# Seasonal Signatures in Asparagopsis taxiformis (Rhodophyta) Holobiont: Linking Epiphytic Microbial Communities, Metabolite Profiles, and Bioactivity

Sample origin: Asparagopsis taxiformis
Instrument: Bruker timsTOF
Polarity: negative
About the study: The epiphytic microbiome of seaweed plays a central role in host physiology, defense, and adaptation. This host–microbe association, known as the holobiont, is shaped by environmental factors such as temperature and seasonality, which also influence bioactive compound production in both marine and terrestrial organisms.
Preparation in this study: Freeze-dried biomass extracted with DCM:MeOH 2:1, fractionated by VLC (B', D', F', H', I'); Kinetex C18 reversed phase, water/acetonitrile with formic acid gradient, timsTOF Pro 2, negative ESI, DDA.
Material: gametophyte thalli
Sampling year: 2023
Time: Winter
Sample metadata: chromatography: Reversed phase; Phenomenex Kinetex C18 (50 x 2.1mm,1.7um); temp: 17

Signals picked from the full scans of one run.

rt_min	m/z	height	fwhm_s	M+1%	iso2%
4.58	380.7804	1.2e3	6	-	-
4.61	552.5983	3.2e3	32	-	-
4.61	438.7056	2.2e3	16	-	-
4.61	448.6547	1.9e3	17	-	-
4.61	554.5969	1.9e3	11	-	-
4.61	336.7722	1.7e3	23	-	-
4.61	440.7043	1.5e3	10	-	-
4.61	162.9202	1.4e3	17	-	-
4.61	570.6088	1.3e3	10	-	-
4.63	162.9017	1.2e3	9	-	-
4.65	295.7665	1.3e3	12	-	-
4.67	678.5937	1.5e3	16	-	-
4.67	164.9194	1.2e3	9	-	-
4.68	236.9056	4.3e3	10	-	-
4.68	234.9076	3.6e3	10	-	-
4.68	758.5200	2.1e3	21	-	-
4.68	756.5218	1.7e3	19	-	-
4.68	760.5182	1.6e3	18	-	-
4.68	676.5957	1.5e3	19	-	-
4.68	204.9137	1.1e3	9	-	-
4.70	380.7454	3.0e3	16	-	-
4.72	306.8296	4.7e3	14	-	-
4.72	378.7474	3.4e3	16	-	-
4.72	312.8226	1.7e3	55	-	-
4.72	382.7440	1.3e3	10	-	-
4.74	302.8341	5.2e3	13	-	-
4.74	362.7339	2.7e3	14	-	-
4.76	368.7274	2.8e3	13	-	-
4.78	316.8149	4.1e3	12	-	-
4.78	376.7488	1.5e3	12	-	-
4.80	242.1768	4.4e3	10	-	-
4.80	314.8169	3.7e3	12	-	-
4.82	151.0402	3.3e3	13	-	-
4.85	209.1552	3.3e3	11	-	-
4.85	253.1451	3.0e3	17	-	-
4.85	144.9651	1.7e3	76	-	-
4.85	554.5974	1.5e3	8	-	-
4.87	321.1716	1.6e3	6	-	-
4.87	116.8935	1.6e3	7	-	-
4.90	410.6880	4.3e3	17	-	-
4.90	332.7192	1.7e3	15	-	-
4.90	244.8284	1.6e3	10	-	-
4.90	419.6829	1.2e3	9	-	-
4.94	434.8280	2.1e3	7	-	-
4.94	372.7542	1.9e3	7	-	-
4.97	436.8264	2.1e3	7	-	-
4.97	178.0512	1.7e3	6	-	-
4.97	374.7524	1.4e3	10	-	-
4.99	120.9096	3.1e3	102	-	-
4.99	290.8482	1.6e3	36	-	-
5.02	346.7790	2.8e3	47	-	-
5.02	255.1607	2.4e3	12	-	-
5.05	514.7449	2.4e3	8	-	-
5.05	378.8288	2.2e3	13	-	-
5.05	309.8234	1.0e3	15	-	-
5.07	368.7458	2.5e3	26	-	-
5.07	516.7443	1.9e3	8	-	-
5.07	299.0449	1.5e3	13	-	-
5.10	575.7537	1.8e3	10	-	-
5.10	366.7476	1.7e3	14	-	-
5.10	460.6357	1.4e3	7	-	-
5.13	556.6128	1.6e3	7	-	-
5.16	180.8424	4.7e3	61	-	-
5.16	118.9117	3.3e3	78	-	-
5.16	620.5249	2.4e3	16	-	-
5.16	344.7812	2.2e3	56	-	-
5.16	604.5120	2.0e3	20	-	-
5.16	450.7058	1.8e3	26	-	-
5.16	760.3678	1.5e3	11	-	-
5.19	346.7393	5.5e3	11	-	-
5.19	310.7579	5.3e3	26	-	-
5.19	178.8445	5.1e3	64	-	-
5.19	335.0521	4.8e3	10	-	-
5.19	388.6864	4.3e3	28	-	-
5.19	762.3673	2.6e3	21	-	-
5.19	140.9195	2.5e3	86	-	-
5.19	618.5272	1.8e3	13	-	-
5.19	472.6086	1.6e3	11	-	-
5.19	428.6988	1.6e3	18	-	-
5.19	470.6102	1.5e3	9	-	-
5.19	452.7038	1.1e3	14	-	-
5.22	390.6842	4.9e3	36	-	-
5.22	392.6823	3.9e3	28	-	-
5.22	602.5146	3.1e3	20	-	-
5.22	142.9174	2.9e3	79	-	-
5.22	766.3629	2.8e3	20	-	-
5.22	286.7325	2.8e3	51	-	-
5.22	240.0795	2.2e3	36	-	-
5.22	306.7618	2.2e3	30	-	-
5.22	600.5164	2.2e3	20	-	-
5.22	436.6902	2.0e3	31	-	-
5.22	448.7077	1.2e3	18	-	-
5.25	308.7597	5.4e3	26	-	-
5.25	430.6966	3.9e3	34	-	-
5.25	400.6994	3.5e3	9	-	-
5.25	238.7541	2.1e3	40	-	-
5.25	454.5985	2.0e3	16	-	-
5.25	240.7519	1.8e3	26	-	-
5.25	312.7558	1.8e3	31	-	-
5.25	257.1765	1.8e3	14	-	-
5.25	550.5866	1.3e3	14	-	-
5.28	434.6925	4.0e3	36	-	-
5.28	642.5099	3.4e3	9	-	-
5.28	764.3647	3.4e3	23	-	-
5.28	640.5114	2.8e3	9	-	-
5.28	284.7341	2.8e3	52	-	-
5.28	221.0676	1.6e3	30	-	-
5.28	222.8182	1.2e3	13	-	-
5.28	241.0754	1.1e3	11	-	-
5.34	284.7967	2.1e3	7	-	-
5.34	290.7489	1.4e3	19	-	-
5.37	286.7945	4.3e3	11	-	-
5.37	288.7916	3.3e3	19	-	-
5.37	538.5467	2.6e3	7	-	-
5.40	494.6595	4.8e3	9	-	-
5.40	334.8246	4.8e3	9	-	-
5.40	453.8253	3.1e3	26	-	-
5.40	424.7336	2.5e3	9	-	-
5.40	422.7359	2.5e3	9	-	-
5.40	498.8441	2.2e3	14	-	-
5.40	488.6660	1.8e3	9	-	-
5.40	500.8422	1.6e3	10	-	-
5.43	500.1249	3.0e3	7	-	-
5.43	498.1264	2.9e3	10	-	-
5.43	451.8280	2.1e3	22	-	-
5.43	292.8463	1.8e3	93	-	-
5.43	614.7529	1.7e3	38	-	-
5.43	612.7543	1.6e3	15	-	-
5.45	456.6748	4.0e3	7	-	-
5.45	455.8231	2.1e3	20	-	-
5.48	700.5132	2.0e3	24	-	-
5.48	496.9934	1.6e3	7	-	-
5.52	480.6588	5.4e3	10	-	-
5.52	330.7440	5.4e3	12	-	-
5.52	478.6608	3.9e3	9	-	-
5.52	164.0720	3.8e3	9	-	-
5.52	494.9195	3.5e3	7	-	-
5.52	495.2608	3.4e3	7	-	-
5.52	495.3736	2.6e3	7	-	-
5.52	495.7173	2.3e3	7	-	-
5.52	495.6638	2.0e3	9	-	-
5.54	309.1716	1.9e3	10	-	-
5.57	542.6777	2.0e3	29	-	-
5.59	440.6810	4.6e3	8	-	-
5.59	435.8149	4.2e3	26	-	-
5.59	502.6461	4.1e3	10	-	-
5.59	540.6804	2.5e3	32	-	-
5.59	594.6095	2.5e3	18	-	-
5.59	356.7190	2.2e3	6	-	-
5.59	500.6846	2.1e3	6	-	-
5.62	305.1768	5.4e3	8	-	-
5.62	195.1029	4.7e3	7	-	-
5.62	592.6101	2.6e3	14	-	-
5.62	437.8131	2.5e3	24	-	-
5.62	433.8166	2.1e3	24	-	-
5.62	510.6866	2.0e3	20	-	-
5.62	290.8486	1.7e3	38	-	-
5.62	596.6081	1.6e3	9	-	-
5.65	512.6846	3.1e3	17	-	-
5.65	598.5680	2.3e3	11	-	-
5.65	514.6840	2.2e3	18	-	-
5.65	526.6676	1.7e3	25	-	-
5.65	162.9015	1.4e3	26	-	-
5.68	842.3613	5.0e3	7	-	-
5.68	504.5991	4.9e3	7	-	-
5.68	882.3555	4.7e3	12	-	-
5.68	562.5991	4.6e3	20	-	-
5.68	520.6709	4.6e3	14	-	-
5.68	524.6678	4.3e3	14	-	-
5.68	564.5980	3.6e3	17	-	-
5.68	888.3486	3.5e3	15	-	-
5.68	538.6813	2.1e3	31	-	-
5.68	338.7529	1.9e3	18	-	-
5.68	480.6760	1.7e3	9	-	-
5.68	880.3571	1.4e3	7	-	-
5.71	646.5226	5.2e3	9	-	-
5.71	642.5262	4.7e3	15	-	-
5.71	560.6016	3.7e3	15	-	-
5.71	602.5953	3.6e3	15	-	-
5.71	442.6427	3.3e3	9	-	-
5.71	604.5935	3.0e3	16	-	-
5.71	322.8394	2.3e3	14	-	-
5.71	566.5960	2.2e3	24	-	-
5.71	402.7059	2.2e3	7	-	-
5.71	640.5275	2.1e3	16	-	-
5.71	558.6051	2.1e3	16	-	-
5.71	484.6715	1.7e3	12	-	-
5.71	164.8996	1.6e3	27	-	-
5.71	620.6061	1.6e3	10	-	-
5.74	380.7463	4.4e3	8	-	-
5.74	668.4939	3.1e3	15	-	-
5.74	660.4986	2.8e3	7	-	-
5.74	718.5235	2.2e3	27	-	-
5.74	670.5029	1.9e3	12	-	-
5.74	716.5251	1.7e3	11	-	-
5.74	518.6726	1.5e3	11	-	-
5.77	378.7483	3.1e3	7	-	-
5.77	496.8075	3.0e3	8	-	-
5.77	442.7095	2.6e3	7	-	-
5.77	382.7444	2.5e3	8	-	-
5.77	720.5212	1.9e3	8	-	-
5.80	626.4966	4.7e3	9	-	-
5.80	543.7264	4.6e3	6	-	-
5.80	547.7228	4.5e3	6	-	-
5.80	622.5010	4.4e3	8	-	-
5.80	392.7462	3.4e3	6	-	-
5.80	620.5041	2.3e3	14	-	-
5.80	622.6024	1.5e3	12	-	-
5.82	934.3372	5.4e3	9	-	-
5.82	448.8260	5.2e3	8	-	-
5.82	446.8278	4.9e3	8	-	-
5.82	431.0480	3.8e3	6	-	-
5.82	566.7320	3.1e3	6	-	-
5.85	590.5825	5.3e3	9	-	-
5.85	402.8592	3.1e3	9	-	-
5.85	928.3437	2.8e3	6	-	-
5.85	276.8001	2.3e3	37	-	-
5.85	246.8261	2.3e3	21	-	-
5.85	332.8397	1.9e3	57	-	-
5.88	244.8285	4.6e3	20	-	-
5.88	389.7276	2.4e3	5	-	-
5.88	702.5293	2.4e3	6	-	-
5.88	704.5275	2.3e3	5	-	-
5.88	312.8235	2.0e3	61	-	-
5.90	500.6851	3.1e3	6	-	-
5.90	480.7699	2.7e3	6	-	-
5.90	391.7249	2.7e3	5	-	-
5.90	559.0401	1.5e3	9	-	-
5.91	482.7676	2.9e3	8	-	-
5.91	704.4074	2.7e3	4	-	-
5.91	498.6870	2.3e3	4	-	-
5.91	328.8803	2.1e3	39	-	-
5.91	454.7604	2.1e3	4	-	-
5.91	334.8389	2.0e3	49	-	-
5.91	514.6997	2.0e3	29	-	-
5.91	502.6829	1.9e3	4	-	-
5.91	616.5929	1.8e3	31	-	-
5.91	456.7586	1.8e3	4	-	-
5.91	458.7565	1.1e3	8	-	-
5.93	598.5010	5.0e3	6	-	-
5.93	602.4971	4.1e3	6	-	-
5.93	702.4106	2.7e3	4	-	-
5.93	560.7787	2.7e3	8	-	-
5.93	562.7762	1.9e3	6	-	-
5.93	558.7804	1.8e3	5	-	-
5.93	618.5924	1.4e3	34	-	-
5.98	582.5054	5.2e3	7	-	-
5.98	574.7569	5.0e3	9	-	-
5.98	282.8258	4.4e3	9	-	-
5.98	286.8220	4.3e3	7	-	-
5.98	586.5018	4.0e3	6	-	-
5.98	624.7417	2.5e3	7	-	-
5.98	270.8249	2.2e3	6	-	-
5.98	626.7389	2.1e3	7	-	-
5.98	360.7543	1.3e3	14	-	-
6.00	386.7561	5.5e3	9	-	-
6.00	406.7402	5.3e3	9	-	-
6.00	268.8267	4.1e3	10	-	-
6.00	266.8283	2.2e3	12	-	-
6.00	716.5260	2.0e3	9	-	-
6.00	296.7607	1.7e3	7	-	-
6.00	290.7669	1.5e3	6	-	-
6.00	428.7235	1.5e3	6	-	-
6.03	644.5080	5.1e3	8	-	-
6.03	335.2237	5.1e3	16	-	-
6.03	565.6929	4.1e3	8	-	-
6.03	284.7420	4.0e3	13	-	-
6.03	726.4316	4.0e3	8	-	-
6.03	288.7380	3.4e3	9	-	-
6.03	450.8416	2.9e3	11	-	-
6.03	448.8430	2.4e3	9	-	-
6.03	612.5859	2.2e3	14	-	-
6.03	156.9435	1.4e3	11	-	-
6.05	484.6718	5.3e3	11	-	-
6.05	690.4958	5.0e3	9	-	-
6.05	688.4982	4.9e3	13	-	-
6.05	418.8325	4.6e3	8	-	-
6.05	368.7189	4.6e3	10	-	-
6.05	508.6709	4.4e3	8	-	-
6.05	512.6678	4.2e3	9	-	-
6.05	720.4376	4.2e3	8	-	-
6.05	398.7515	3.1e3	8	-	-
6.05	610.5869	3.0e3	8	-	-
6.05	692.4950	2.9e3	11	-	-
6.05	714.5286	2.4e3	18	-	-
6.05	608.5886	2.3e3	8	-	-
6.05	374.7527	2.3e3	38	-	-
6.05	372.7543	2.2e3	38	-	-
6.05	370.7159	2.2e3	6	-	-
6.05	712.5317	1.9e3	8	-	-
6.08	171.1393	4.7e3	10	-	-
6.08	578.7082	4.6e3	8	-	-
6.08	366.7224	4.3e3	14	-	-
6.08	416.8812	4.2e3	9	-	-
6.08	574.7118	4.1e3	8	-	-
6.08	700.5142	3.9e3	6	-	-
6.08	414.8824	2.5e3	6	-	-
6.08	418.8789	2.5e3	12	-	-
6.11	636.5158	5.4e3	8	-	-
6.11	682.5064	5.0e3	12	-	-
6.11	414.7243	4.8e3	6	-	-
6.11	600.5809	3.7e3	12	-	-
6.11	680.5070	3.6e3	10	-	-
6.11	602.5791	3.5e3	8	-	-
6.11	698.5146	2.7e3	15	-	-
6.11	702.5139	2.4e3	11	-	-
6.11	602.6608	1.8e3	8	-	-
6.11	696.5169	1.5e3	8	-	-
6.11	678.5083	1.4e3	8	-	-
6.11	144.9649	1.4e3	51	-	-
6.13	522.6693	5.4e3	6	-	-
6.13	758.5194	2.6e3	24	-	-
6.13	730.4911	2.2e3	7	-	-
6.13	728.4927	2.1e3	7	-	-
6.16	282.9568	2.0e3	7	-	-
6.16	208.9279	1.9e3	7	-	-
6.16	540.6819	1.7e3	9	-	-
6.19	272.7964	3.5e3	7	-	-
6.19	141.0173	3.3e3	107	-	-
6.19	518.8049	3.1e3	9	-	-
6.19	522.5600	2.3e3	10	-	-
6.19	756.5222	2.1e3	24	-	-
6.19	520.8028	1.9e3	9	-	-
6.19	516.8064	1.7e3	7	-	-
6.22	240.8332	5.5e3	9	-	-
6.22	438.7684	5.3e3	9	-	-
6.22	470.6911	5.1e3	7	-	-
6.22	254.7500	5.1e3	9	-	-
6.22	248.7559	4.8e3	9	-	-
6.22	378.7476	4.7e3	9	-	-
6.22	478.6823	4.7e3	10	-	-
6.22	524.6887	4.7e3	7	-	-
6.22	380.7456	4.5e3	9	-	-
6.22	516.6977	4.4e3	11	-	-
6.22	414.7666	4.4e3	13	-	-
6.22	558.6090	4.1e3	9	-	-
6.22	364.7322	4.0e3	7	-	-
6.22	238.8355	3.4e3	12	-	-
6.22	764.4411	3.2e3	10	-	-
6.22	552.6169	3.0e3	9	-	-
6.22	416.7631	2.1e3	35	-	-
6.22	590.5951	1.8e3	12	-	-
6.22	376.7502	1.6e3	14	-	-
6.22	588.5964	1.4e3	6	-	-
6.26	242.8308	5.2e3	15	-	-
6.26	642.5573	4.4e3	6	-	-
6.26	206.1551	4.3e3	8	-	-
6.26	644.5571	3.6e3	6	-	-
6.26	760.5182	1.9e3	24	-	-
6.26	416.6811	1.8e3	15	-	-
6.26	120.9105	1.7e3	10	-	-
6.28	292.1921	4.9e3	5	-	-
6.28	636.4995	4.0e3	6	-	-
6.28	386.9278	3.6e3	7	-	-
6.28	246.8266	3.5e3	14	-	-
6.28	634.5018	3.1e3	5	-	-
6.28	372.9124	2.5e3	8	-	-
6.28	388.9262	1.8e3	6	-	-
6.28	716.8766	1.4e3	7	-	-
6.28	166.9577	1.2e3	46	-	-
6.30	649.7361	4.5e3	5	-	-
6.30	617.7095	3.6e3	5	-	-
6.30	731.6606	3.3e3	5	-	-
6.30	647.7380	3.0e3	5	-	-
6.30	651.7337	2.9e3	6	-	-
6.30	729.6629	2.6e3	5	-	-
6.30	619.7073	2.5e3	5	-	-
6.30	510.6858	1.6e3	20	-	-
6.30	259.1918	1.5e3	16	-	-
6.32	702.4100	3.8e3	6	-	-
6.32	704.4081	3.1e3	6	-	-
6.32	620.5632	2.1e3	5	-	-
6.32	512.6842	1.9e3	26	-	-
6.32	100.9860	1.9e3	143	-	-
6.32	506.6620	1.3e3	9	-	-
6.34	592.6101	4.7e3	38	-	-
6.34	594.6092	4.6e3	29	-	-
6.34	223.0289	4.2e3	6	-	-
6.34	422.8458	2.6e3	10	-	-
6.34	622.5616	2.3e3	10	-	-
6.34	394.8524	1.5e3	14	-	-
6.34	642.5934	1.3e3	10	-	-
6.36	756.4256	2.8e3	15	-	-
6.36	590.6109	2.4e3	43	-	-
6.36	376.9054	1.8e3	6	-	-
6.36	422.8308	1.8e3	15	-	-
6.36	584.5844	1.7e3	5	-	-
6.36	256.8282	1.4e3	10	-	-
6.36	288.8878	1.3e3	15	-	-
6.38	420.8308	5.4e3	18	-	-
6.38	418.8329	5.2e3	20	-	-
6.38	754.4257	5.0e3	11	-	-
6.38	752.4274	4.6e3	11	-	-
6.38	782.4036	3.9e3	6	-	-
6.38	662.5132	3.2e3	9	-	-
6.38	750.4293	3.1e3	13	-	-
6.38	121.0298	2.1e3	5	-	-
6.38	440.8618	2.1e3	84	-	-
6.38	241.2180	1.6e3	23	-	-
6.38	506.8333	1.2e3	7	-	-
